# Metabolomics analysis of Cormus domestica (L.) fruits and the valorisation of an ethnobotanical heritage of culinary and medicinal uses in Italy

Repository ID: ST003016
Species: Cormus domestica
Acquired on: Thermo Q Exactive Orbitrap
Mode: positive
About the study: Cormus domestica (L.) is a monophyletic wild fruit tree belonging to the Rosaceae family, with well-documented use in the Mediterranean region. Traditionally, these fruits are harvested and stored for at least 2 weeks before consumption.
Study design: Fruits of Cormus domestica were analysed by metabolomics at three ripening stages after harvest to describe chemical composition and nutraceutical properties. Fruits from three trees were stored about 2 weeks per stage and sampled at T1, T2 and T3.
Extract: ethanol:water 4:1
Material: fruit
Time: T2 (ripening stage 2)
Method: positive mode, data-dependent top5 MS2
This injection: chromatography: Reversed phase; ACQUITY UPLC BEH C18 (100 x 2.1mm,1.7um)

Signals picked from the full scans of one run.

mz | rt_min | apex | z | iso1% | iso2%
243.120 | 2.84 | 2.3e6 | - | - | -
454.019 | 2.84 | 1.9e6 | - | - | -
455.027 | 2.85 | 2.1e6 | - | - | -
729.164 | 2.85 | 2.0e6 | - | - | -
136.112 | 2.85 | 1.7e6 | - | - | -
463.021 | 2.85 | 1.2e6 | 1 | 29 | 50
226.547 | 2.85 | 9.9e5 | - | - | -
138.091 | 2.85 | 9.2e5 | - | - | -
391.042 | 2.85 | 7.3e5 | - | - | -
431.045 | 2.85 | 7.2e5 | - | - | -
762.108 | 2.85 | 6.6e5 | 1 | 56 | -
318.155 | 2.86 | 3.3e6 | 1 | 20 | -
163.029 | 2.86 | 9.6e5 | - | - | -
346.186 | 2.86 | 8.8e5 | - | - | -
423.077 | 2.86 | 6.9e5 | - | - | -
152.047 | 2.87 | 1.4e6 | - | - | -
345.130 | 2.87 | 1.1e6 | - | - | -
374.577 | 2.87 | 9.8e5 | - | - | -
183.099 | 2.89 | 5.3e6 | 1 | 9 | -
163.031 | 2.89 | 2.7e6 | - | - | -
161.117 | 2.89 | 2.4e6 | 1 | 9 | -
206.175 | 2.89 | 1.8e6 | - | - | -
385.113 | 2.89 | 1.6e6 | - | - | -
439.055 | 2.89 | 1.2e6 | - | - | -
143.107 | 2.90 | 3.2e6 | - | - | -
226.128 | 2.90 | 1.6e6 | - | - | -
125.096 | 2.90 | 1.3e6 | - | - | -
107.085 | 2.90 | 1.1e6 | - | - | -
266.196 | 2.90 | 9.3e5 | - | - | -
207.159 | 2.90 | 7.7e5 | - | - | -
163.027 | 2.90 | 6.6e5 | - | - | -
384.114 | 2.91 | 1.2e6 | - | - | -
151.039 | 2.91 | 8.6e5 | - | - | -
127.075 | 2.91 | 7.9e5 | - | - | -
347.132 | 2.91 | 7.8e5 | - | - | -
171.138 | 2.91 | 6.8e5 | - | - | -
393.058 | 2.93 | 4.4e6 | 1 | 18 | 8
371.097 | 2.93 | 4.4e6 | 1 | 17 | -
238.107 | 2.93 | 3.4e6 | 1 | 14 | -
143.034 | 2.93 | 3.3e6 | - | - | -
374.076 | 2.93 | 2.7e6 | - | - | -
726.224 | 2.93 | 1.9e6 | 1 | 38 | -
551.123 | 2.93 | 1.8e6 | 2 | 54 | -
117.033 | 2.93 | 1.8e6 | - | - | -
145.028 | 2.93 | 1.7e6 | - | - | -
728.171 | 2.93 | 1.5e6 | 2 | 78 | -
107.049 | 2.93 | 1.5e6 | - | - | -
89.038 | 2.93 | 1.4e6 | - | - | -
373.113 | 2.93 | 1.4e6 | - | - | -
362.181 | 2.93 | 1.2e6 | - | - | -
177.054 | 2.93 | 1.1e6 | - | - | -
298.150 | 2.93 | 1.0e6 | - | - | -
326.181 | 2.93 | 1.0e6 | - | - | -
325.092 | 2.93 | 9.6e5 | - | - | -
360.165 | 2.93 | 9.6e5 | - | - | -
730.167 | 2.93 | 8.3e5 | - | - | -
88.774 | 2.93 | 7.7e5 | - | - | -
258.181 | 2.93 | 7.0e5 | - | - | -
515.118 | 2.93 | 6.9e5 | - | - | -
216.123 | 2.94 | 2.6e6 | - | - | -
168.065 | 2.94 | 1.6e6 | - | - | -
303.105 | 2.96 | 3.8e6 | 1 | 13 | -
163.047 | 2.96 | 1.4e6 | - | - | -
167.070 | 2.96 | 7.8e5 | - | - | -
149.060 | 2.96 | 7.5e5 | - | - | -
557.148 | 2.96 | 7.5e5 | - | - | -
268.175 | 2.96 | 6.8e5 | - | - | -
334.149 | 2.97 | 6.5e6 | 1 | 14 | -
137.060 | 2.97 | 2.8e6 | - | - | -
498.158 | 2.97 | 1.7e6 | 1 | 19 | -
211.057 | 2.97 | 1.3e6 | - | - | -
499.143 | 2.97 | 9.5e5 | - | - | -
171.062 | 2.97 | 9.3e5 | - | - | -
271.115 | 2.97 | 7.7e5 | - | - | -
157.083 | 2.98 | 3.5e6 | - | - | -
143.034 | 2.98 | 3.2e6 | 1 | 7 | -
421.168 | 2.98 | 8.6e5 | - | - | -
353.064 | 2.98 | 7.2e5 | - | - | -
169.049 | 2.98 | 6.5e5 | - | - | -
337.090 | 3.00 | 5.4e6 | 1 | 15 | -
332.134 | 3.00 | 4.5e6 | - | - | -
98.984 | 3.00 | 8.5e5 | - | - | -
280.163 | 3.02 | 9.6e5 | - | - | -
539.137 | 3.02 | 8.7e5 | 1 | 25 | -
115.039 | 3.04 | 4.9e6 | - | - | -
180.102 | 3.04 | 1.3e6 | - | - | -
214.071 | 3.04 | 1.2e6 | - | - | -
169.086 | 3.04 | 8.7e5 | - | - | -
171.065 | 3.04 | 6.9e5 | - | - | -
206.102 | 3.04 | 6.7e5 | - | - | -
301.126 | 3.06 | 2.8e6 | 1 | 13 | -
222.149 | 3.06 | 2.2e6 | - | - | -
209.089 | 3.08 | 1.0e6 | - | - | -
389.178 | 3.08 | 6.9e5 | - | - | -
183.099 | 3.09 | 6.3e6 | 1 | 9 | -
143.107 | 3.09 | 2.2e6 | - | - | -
345.152 | 3.09 | 1.2e6 | - | - | -
369.115 | 3.10 | 4.0e6 | 1 | 17 | -
227.125 | 3.10 | 2.6e6 | 1 | 10 | -
224.128 | 3.10 | 1.9e6 | - | - | -
